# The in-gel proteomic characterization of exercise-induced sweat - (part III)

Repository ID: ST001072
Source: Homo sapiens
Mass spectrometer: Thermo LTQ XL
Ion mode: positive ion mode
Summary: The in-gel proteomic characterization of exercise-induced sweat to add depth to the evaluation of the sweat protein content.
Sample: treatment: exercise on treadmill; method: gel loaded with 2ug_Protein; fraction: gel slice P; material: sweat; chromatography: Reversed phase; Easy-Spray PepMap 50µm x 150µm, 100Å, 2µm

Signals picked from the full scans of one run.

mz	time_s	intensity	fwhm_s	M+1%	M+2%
468.243	1719	3.5e4	56	-	-
468.280	1719	2.6e4	49	-	-
369.212	1719	1.9e4	72	-	-
506.265	1719	1.6e4	49	-	-
360.026	1719	1.3e4	219	-	-
553.286	1719	1.1e4	57	-	-
564.288	1724	3.3e4	33	-	-
397.207	1724	3.3e4	25	-	-
371.315	1724	2.2e4	95	-	-
1145.593	1724	1.8e4	18	-	-
706.062	1737	6.5e3	65	-	-
387.980	1745	2.0e4	320	-	-
676.385	1745	1.1e4	65	-	-
375.992	1752	2.4e4	280	-	-
659.369	1760	3.0e4	22	-	-
373.996	1760	1.3e4	119	-	-
431.084	1760	1.2e4	43	-	-
661.338	1767	8.0e4	63	31	-
482.259	1767	7.3e4	44	-	-
526.249	1767	7.1e4	28	-	-
577.295	1767	6.6e4	21	-	-
482.295	1767	4.7e4	21	-	-
383.228	1767	4.5e4	36	-	-
397.207	1767	4.4e4	43	-	-
544.997	1767	2.6e4	181	-	-
617.349	1767	1.5e4	70	-	-
493.055	1774	3.8e4	204	-	-
623.013	1774	2.0e4	196	-	-
561.762	1774	1.6e4	41	-	-
572.016	1774	9.5e3	65	-	-
377.980	1774	9.5e3	193	-	-
505.102	1781	6.2e3	55	-	-
471.073	1788	1.7e4	134	-	-
395.192	1788	1.7e4	70	-	-
494.260	1788	1.4e4	78	-	-
704.088	1795	4.5e4	63	-	-
682.106	1795	3.7e4	103	-	-
768.440	1795	3.1e4	27	-	-
546.993	1795	1.5e4	118	-	-
606.984	1795	1.1e4	117	-	-
612.737	1802	5.9e4	34	-	-
459.207	1802	5.5e4	27	-	-
469.191	1802	5.5e4	41	-	-
438.718	1802	4.6e4	49	-	-
443.212	1802	4.4e4	27	-	-
729.377	1802	3.5e4	27	-	-
568.256	1802	2.6e4	49	-	-
506.983	1802	2.0e4	50	-	-
360.027	1802	1.7e4	103	-	-
372.223	1802	1.6e4	64	-	-
485.002	1802	1.6e4	42	-	-
529.260	1802	1.4e4	27	-	-
356.545	1802	1.1e4	93	-	-
361.025	1802	1.0e4	50	-	-
493.962	1802	1.0e4	116	-	-
669.305	1808	7.8e4	27	-	-
1046.535	1808	3.6e4	27	55	-
671.281	1808	3.5e4	27	-	-
530.244	1808	2.2e4	28	-	-
685.270	1808	1.9e4	35	-	-
627.007	1808	1.8e4	50	-	-
840.407	1808	1.8e4	35	-	-
371.962	1808	1.4e4	251	-	-
433.228	1815	1.6e4	65	-	-
355.985	1815	7.2e3	209	-	-
415.035	1823	2.6e4	401	26	-
504.106	1823	9.7e3	175	-	-
519.137	1823	6.8e3	155	-	-
663.023	1830	6.9e4	23	-	-
663.691	1830	4.3e4	23	-	-
656.304	1838	6.4e4	23	74	-
1007.521	1838	3.6e4	31	-	-
696.402	1838	2.8e4	23	-	-
446.051	1838	1.6e4	150	-	-
710.850	1845	3.2e4	23	-	-
426.046	1845	2.6e4	156	-	-
559.312	1845	1.5e4	63	-	-
600.296	1845	8.6e3	63	-	-
491.930	1853	5.7e4	31	-	-
541.302	1853	4.2e4	39	56	-
934.418	1853	2.5e4	46	88	-
492.264	1853	2.4e4	24	-	-
609.369	1853	9.2e3	71	-	-
572.015	1853	8.6e3	62	-	-
794.391	1861	4.6e4	24	80	-
523.957	1861	2.7e4	32	-	-
905.401	1861	1.9e4	102	-	-
853.474	1861	9.2e3	32	-	-
902.462	1861	8.8e3	55	-	-
907.408	1869	3.6e4	69	-	-
906.470	1869	3.0e4	55	-	-
447.255	1869	1.2e4	70	-	-
430.888	1869	7.8e3	124	-	-
927.427	1877	1.3e4	62	-	-
921.902	1877	1.0e4	47	-	-
371.957	1885	9.6e3	69	-	-
904.461	1893	6.9e4	23	-	-
870.503	1893	3.8e4	23	-	-
535.998	1893	1.3e4	61	-	-
681.073	1901	5.0e4	22	-	-
